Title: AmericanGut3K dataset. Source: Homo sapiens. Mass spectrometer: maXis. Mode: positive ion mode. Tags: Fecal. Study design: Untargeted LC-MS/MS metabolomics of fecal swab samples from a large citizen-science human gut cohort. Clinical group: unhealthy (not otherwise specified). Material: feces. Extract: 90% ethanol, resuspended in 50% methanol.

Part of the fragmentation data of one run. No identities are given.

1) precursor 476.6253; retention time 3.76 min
#mz	Rel. Int.
80.055	13
89.059	68
102.067	29
107.071	8
117.090	8
124.080	37
133.085	100
142.089	7
146.092	18
155.098	29
164.104	9
166.087	7
177.110	67
190.120	7
199.126	12
221.139	22
265.161	7
461.250	8

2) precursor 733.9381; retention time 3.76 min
#mz	Rel. Int.
87.042	13
89.059	70
133.084	88
146.097	13
177.108	18
199.121	17
221.136	12
243.156	15
265.164	24
317.147	11
497.807	18
710.802	11
722.972	16
723.967	14
725.429	38
731.459	53
731.973	19
733.938	100

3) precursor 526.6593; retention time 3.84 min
#mz	Rel. Int.
87.042	9
89.058	100
124.080	26
131.068	10
133.085	63
146.091	22
155.096	14
175.095	8
177.111	46
188.102	13
190.120	15
199.124	20
215.128	14
221.139	36
271.176	11
279.818	12
287.179	9
327.200	8

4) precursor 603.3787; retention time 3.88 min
#mz	Rel. Int.
89.060	6
115.074	7
125.097	3
133.085	18
177.111	9
197.116	4
215.127	100
216.130	9
259.154	15
303.176	6
347.208	6
415.249	3
419.212	3
567.337	23
568.342	4
585.347	21
586.353	6
603.380	21

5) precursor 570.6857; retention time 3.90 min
#mz	Rel. Int.
89.059	89
90.062	14
102.067	13
124.079	20
131.082	11
133.085	100
134.088	13
146.094	11
155.098	34
177.108	50
188.105	33
213.801	11
215.128	13
221.139	35
228.808	10
269.125	9
309.186	9
375.222	9

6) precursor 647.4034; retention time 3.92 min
#mz	Rel. Int.
89.059	7
125.097	5
133.083	6
215.127	100
216.135	13
223.131	4
241.147	5
259.155	14
303.181	5
336.120	4
347.211	7
435.254	4
611.364	9
612.371	6
629.367	16
630.387	4
645.278	6
647.403	30

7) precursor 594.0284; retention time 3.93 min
#mz	Rel. Int.
87.042	17
89.058	97
102.066	16
113.058	11
124.081	33
131.069	14
133.085	100
146.095	24
155.100	37
166.090	12
168.109	12
173.079	14
177.110	66
199.126	39
210.114	13
221.138	57
243.149	21
265.165	11

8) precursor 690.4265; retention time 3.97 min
#mz	Rel. Int.
89.059	13
122.068	5
133.084	18
177.111	5
197.111	4
215.127	100
216.131	20
221.134	6
259.154	19
260.150	6
291.160	7
303.179	9
330.723	4
566.886	5
655.403	5
673.401	9
688.484	4
690.429	63

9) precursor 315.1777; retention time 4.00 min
#mz	Rel. Int.
99.043	6
134.960	7
135.082	6
145.046	9
152.941	6
157.088	6
167.112	6
171.083	6
184.112	6
202.123	12
212.110	6
229.135	7
229.742	8
243.164	6
254.184	7
270.120	8
271.143	9
315.176	100

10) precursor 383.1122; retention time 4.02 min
#mz	Rel. Int.
121.081	12
133.019	9
143.088	11
165.100	9
174.059	9
178.080	11
181.099	9
239.130	10
246.159	10
345.236	12
348.133	9
350.112	9
351.001	11
353.138	10
358.012	11
368.095	18
381.200	22
383.110	100

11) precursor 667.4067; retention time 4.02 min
#mz	Rel. Int.
89.061	49
102.067	14
103.040	12
133.085	76
146.097	34
169.105	14
177.111	65
288.695	13
292.092	21
336.122	100
337.117	13
410.163	13
419.154	17
545.359	14
625.883	15
661.385	12
664.447	19
665.337	18

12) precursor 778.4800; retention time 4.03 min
#mz	Rel. Int.
89.058	14
133.084	4
177.109	5
215.126	63
216.132	10
259.151	17
303.182	12
347.204	6
348.219	4
373.219	6
392.231	4
435.257	4
592.288	5
729.250	5
761.457	6
762.448	6
775.374	4
778.482	100

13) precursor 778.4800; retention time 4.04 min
#mz	Rel. Int.
79.056	11
95.054	13
99.035	12
133.084	21
181.039	19
205.107	16
215.127	100
239.147	14
259.150	25
303.177	14
381.199	15
443.196	14
470.690	12
698.189	12
746.896	12
761.477	12
775.956	12
778.482	100

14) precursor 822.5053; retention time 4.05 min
#mz	Rel. Int.
89.058	4
125.062	3
133.086	11
141.051	4
165.068	4
177.112	8
215.127	57
216.124	3
241.136	6
259.155	8
303.181	8
347.207	3
705.165	3
751.114	4
762.299	3
807.484	7
820.517	4
822.511	100

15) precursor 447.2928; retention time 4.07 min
#mz	Rel. Int.
89.059	5
128.063	6
149.130	4
193.021	3
193.048	15
194.052	4
225.068	3
227.119	4
237.075	12
303.179	4
379.159	3
385.148	5
393.113	4
427.245	4
428.321	12
429.243	4
430.322	7
447.294	100

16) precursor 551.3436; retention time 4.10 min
#mz	Rel. Int.
87.029	6
109.098	8
133.086	11
155.097	12
159.117	6
166.086	10
177.109	9
199.131	100
200.135	23
201.096	6
243.161	9
257.818	8
370.244	6
388.127	6
437.228	11
548.313	13
548.366	6
549.302	20

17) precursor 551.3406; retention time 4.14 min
#mz	Rel. Int.
107.093	8
111.081	12
115.076	9
133.090	7
139.113	8
188.102	9
199.131	100
200.137	8
201.113	9
243.153	19
300.180	8
317.127	7
331.207	21
348.079	9
393.175	7
477.207	8
548.345	7
549.350	17

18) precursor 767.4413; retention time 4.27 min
#mz	Rel. Int.
89.060	7
133.086	10
140.069	5
145.128	5
160.119	5
199.131	18
200.135	7
229.120	6
249.126	5
426.238	6
427.277	6
550.506	5
620.956	5
644.851	5
728.441	5
764.330	7
765.421	8
767.441	100

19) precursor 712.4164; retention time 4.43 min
#mz	Rel. Int.
87.046	17
133.083	9
163.071	8
365.156	9
367.168	8
385.099	11
429.115	11
430.118	8
442.678	8
469.236	10
479.288	8
611.071	8
615.374	9
621.275	8
693.370	12
695.398	8
709.404	15
712.425	100

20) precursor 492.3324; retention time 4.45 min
#mz	Rel. Int.
133.083	12
145.097	7
177.109	6
199.147	10
201.157	6
215.130	7
250.182	7
299.185	7
331.083	6
355.180	8
360.253	11
399.115	6
422.170	7
457.337	6
474.313	20
475.340	12
490.323	8
492.335	100

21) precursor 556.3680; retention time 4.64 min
#mz	Rel. Int.
80.055	21
89.060	18
133.083	13
168.109	10
169.121	100
171.140	12
177.111	28
178.107	10
199.130	16
217.197	17
222.144	10
239.145	11
393.154	16
539.329	24
540.324	13
541.391	16
554.273	14
556.371	52

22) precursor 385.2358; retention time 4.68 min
#mz	Rel. Int.
84.083	9
87.041	11
135.082	9
139.098	13
143.083	14
149.098	12
213.128	16
231.139	11
289.135	14
323.144	19
355.123	17
365.304	12
367.237	16
368.287	10
383.118	21
383.162	58
383.204	44
385.239	100

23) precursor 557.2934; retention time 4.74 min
#mz	Rel. Int.
89.060	6
109.102	5
117.090	6
122.066	6
123.116	5
133.087	6
160.904	5
241.173	5
265.156	6
270.844	5
349.209	7
357.280	6
367.218	6
527.814	6
541.393	7
554.242	7
555.242	15
557.295	100

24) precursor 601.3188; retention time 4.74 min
#mz	Rel. Int.
87.045	8
177.111	11
243.138	10
257.115	8
265.159	9
332.682	9
335.167	12
359.210	11
363.150	9
400.050	10
445.237	9
486.946	11
527.233	10
532.275	9
539.248	13
594.858	10
599.266	51
601.323	100

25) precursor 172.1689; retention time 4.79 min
#mz	Rel. Int.
88.074	10
97.065	10
102.093	10
109.101	12
111.055	7
116.107	6
116.978	6
127.119	8
128.938	8
131.929	9
149.938	7
172.171	100

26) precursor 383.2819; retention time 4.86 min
#mz	Rel. Int.
171.137	100
172.140	13
365.252	12
366.257	2

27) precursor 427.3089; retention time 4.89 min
#mz	Rel. Int.
133.085	2
171.137	100
172.140	13
409.279	15
410.285	4
427.307	2

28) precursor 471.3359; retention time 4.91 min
#mz	Rel. Int.
89.059	3
133.085	3
171.137	100
172.141	11
453.306	15
454.309	5
471.333	4

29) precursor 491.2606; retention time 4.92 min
#mz	Rel. Int.
90.026	2
134.095	2
183.079	3
189.162	2
202.106	2
235.166	2
242.182	2
268.097	2
295.189	4
356.207	4
395.242	5
445.660	3
453.344	2
462.153	3
488.292	2
489.219	4
489.270	48
491.261	100

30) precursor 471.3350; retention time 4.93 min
#mz	Rel. Int.
89.059	3
133.085	2
171.137	100
172.140	10
173.142	2
177.111	2
453.305	18
454.308	5
471.336	4

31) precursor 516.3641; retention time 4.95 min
#mz	Rel. Int.
89.059	4
133.084	4
171.137	100
172.140	10
177.111	3
497.332	21
498.335	5
514.358	27

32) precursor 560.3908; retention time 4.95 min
#mz	Rel. Int.
89.059	5
133.085	6
171.137	100
172.140	11
177.110	2
541.358	21
542.362	5
558.385	43
560.391	3

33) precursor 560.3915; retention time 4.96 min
#mz	Rel. Int.
89.059	5
133.085	6
171.137	100
172.141	12
177.111	3
541.358	27
542.361	8
558.384	58
560.391	3

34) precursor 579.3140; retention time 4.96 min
#mz	Rel. Int.
89.061	4
111.082	3
133.084	5
143.035	4
171.137	10
225.003	3
317.177	5
380.323	2
401.286	7
483.288	9
484.293	3
501.297	2
560.300	2
561.335	2
576.324	4
577.087	2
577.321	36
579.317	100

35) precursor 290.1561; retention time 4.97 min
#mz	Rel. Int.
122.078	4
139.053	4
141.051	4
161.056	4
163.024	7
171.135	13
174.073	14
175.080	4
181.036	8
189.035	6
204.081	4
227.102	5
227.200	5
233.071	4
242.246	31
251.076	7
268.130	4
290.158	100

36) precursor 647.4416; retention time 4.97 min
#mz	Rel. Int.
89.059	6
133.085	8
171.137	100
172.141	12
177.110	5
303.215	2
629.412	18
630.415	7
647.441	30

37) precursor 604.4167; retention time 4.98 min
#mz	Rel. Int.
89.059	6
133.085	6
171.137	100
172.140	11
177.111	3
303.216	2
585.385	18
586.388	5
602.411	57
604.419	4

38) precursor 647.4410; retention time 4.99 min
#mz	Rel. Int.
89.059	6
133.085	8
171.137	100
172.140	10
177.110	3
629.411	20
630.415	7
647.442	34

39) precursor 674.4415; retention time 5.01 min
#mz	Rel. Int.
89.059	7
133.085	9
171.137	100
172.140	12
177.112	4
221.137	2
303.213	3
674.440	5

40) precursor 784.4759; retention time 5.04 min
#mz	Rel. Int.
171.136	5
172.141	4
173.144	1
309.257	1
323.261	1
639.350	3
780.526	3
781.518	2
784.475	100

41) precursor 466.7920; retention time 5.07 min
#mz	Rel. Int.
89.059	15
124.086	3
131.070	4
133.087	15
171.137	100
172.140	3
177.110	4
188.100	6
210.115	8
221.136	5
223.145	3
243.142	4
281.161	3
287.160	5
347.180	7
407.205	4
408.201	5
409.155	4

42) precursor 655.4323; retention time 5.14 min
#mz	Rel. Int.
145.103	8
147.114	19
149.132	8
199.147	9
307.244	11
325.255	49
326.258	27
329.198	9
343.129	15
344.133	7
353.239	12
371.256	100
372.259	34
373.274	10
389.269	58
390.274	19
653.284	10
655.427	23

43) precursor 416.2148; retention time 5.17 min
#mz	Rel. Int.
119.084	100
120.088	12
129.054	2
133.064	3
135.079	14
416.215	3

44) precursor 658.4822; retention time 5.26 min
#mz	Rel. Int.
89.059	9
99.083	14
101.096	12
117.090	100
118.093	12
175.130	92
176.133	26
233.135	9
233.172	75
234.173	15
253.211	10
291.217	40
349.249	16
367.266	10
502.241	9
577.402	11
655.321	25
656.330	13

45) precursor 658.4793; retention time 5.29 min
#mz	Rel. Int.
89.059	18
115.072	19
117.090	100
118.095	24
133.085	10
175.133	52
177.113	16
185.152	51
233.172	37
234.173	12
253.214	13
269.211	11
291.211	13
465.336	15
577.382	12
655.292	15
656.453	15
658.474	17

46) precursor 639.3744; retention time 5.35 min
#mz	Rel. Int.
89.060	30
199.143	14
259.168	20
295.173	25
313.185	79
314.171	16
323.258	24
325.247	16
327.196	61
331.190	68
332.196	31
345.211	100
346.210	16
399.222	17
519.254	18
579.279	38
605.406	16
637.272	15

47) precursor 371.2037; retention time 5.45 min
#mz	Rel. Int.
83.087	3
85.067	4
133.102	3
142.087	3
145.027	10
149.059	4
151.035	4
177.051	17
241.087	3
249.190	4
253.092	3
285.111	11
328.202	4
346.213	7
347.193	4
347.231	3
369.137	3
371.204	100

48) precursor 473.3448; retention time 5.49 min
#mz	Rel. Int.
95.049	15
117.067	12
119.086	18
121.100	10
143.090	11
153.037	11
173.127	9
175.146	18
215.180	22
231.177	21
233.191	18
351.212	10
405.164	14
423.167	14
428.177	14
471.257	10
471.295	15
473.342	100

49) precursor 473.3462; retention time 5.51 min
#mz	Rel. Int.
86.072	9
91.053	14
97.105	9
149.096	9
172.124	10
175.145	12
191.176	10
215.188	10
217.958	11
255.175	10
351.220	13
373.185	11
387.165	10
405.166	16
414.257	14
415.239	12
455.350	11
473.342	100

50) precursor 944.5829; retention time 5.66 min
#mz	Rel. Int.
85.101	4
89.061	12
133.085	18
169.196	5
177.115	11
213.218	9
257.246	8
503.306	4
591.374	5
847.604	4
864.626	100
865.631	50
866.627	15
869.579	64
870.584	24
941.425	4
941.481	9
942.440	5

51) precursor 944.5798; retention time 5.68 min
#mz	Rel. Int.
89.058	16
131.070	6
133.085	18
159.114	5
177.113	9
199.172	8
213.224	5
257.245	5
258.257	5
534.340	5
648.371	5
847.600	10
864.628	100
865.636	49
866.631	15
869.581	75
870.586	17
887.455	6

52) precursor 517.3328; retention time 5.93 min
#mz	Rel. Int.
89.058	17
117.092	8
133.086	13
161.133	9
163.148	9
203.182	9
261.218	18
395.231	12
441.290	8
443.263	13
449.160	8
465.816	19
466.325	20
468.298	59
468.804	39
469.305	13
514.329	8
517.336	100

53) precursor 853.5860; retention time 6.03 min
#mz	Rel. Int.
111.086	3
133.083	3
159.062	2
175.145	4
177.113	3
395.289	2
553.268	2
613.315	3
733.341	2
743.432	2
793.367	2
849.566	4
849.648	5
850.559	5
850.639	2
851.073	2
851.574	3
853.588	100

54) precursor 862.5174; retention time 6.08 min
#mz	Rel. Int.
87.042	3
89.060	3
131.083	4
133.083	5
157.101	6
159.110	3
177.111	5
439.287	3
683.381	4
747.538	4
765.535	100
766.466	3
766.537	40
767.546	13
787.574	3
859.517	21
860.018	21
860.517	12

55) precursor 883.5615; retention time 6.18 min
#mz	Rel. Int.
89.059	1
133.085	1
177.111	1
227.200	6
228.203	4
683.381	1
879.610	7
880.612	3
881.530	2
881.620	1
882.033	2
883.562	100

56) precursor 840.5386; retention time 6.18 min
#mz	Rel. Int.
133.084	1
227.200	3
228.204	3
639.356	2
836.584	2
837.509	3
837.586	1
838.005	3
838.508	2
840.539	100

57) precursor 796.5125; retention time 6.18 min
#mz	Rel. Int.
89.059	3
133.085	3
177.111	2
227.199	3
228.202	2
595.330	3
792.557	2
793.477	5
793.979	5
794.479	2
796.512	100

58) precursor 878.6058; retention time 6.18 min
#mz	Rel. Int.
89.059	7
133.085	11
177.111	6
227.200	100
228.203	16
817.562	3
861.579	3
878.607	58

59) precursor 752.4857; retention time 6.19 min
#mz	Rel. Int.
89.059	3
133.085	4
177.110	3
221.137	2
227.200	2
228.202	1
243.149	1
291.231	1
551.304	2
748.533	2
749.455	3
749.953	3
750.455	2
752.485	100

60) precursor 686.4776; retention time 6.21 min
#mz	Rel. Int.
89.059	6
133.085	8
177.111	4
227.200	100
228.203	15
359.279	2
686.478	5
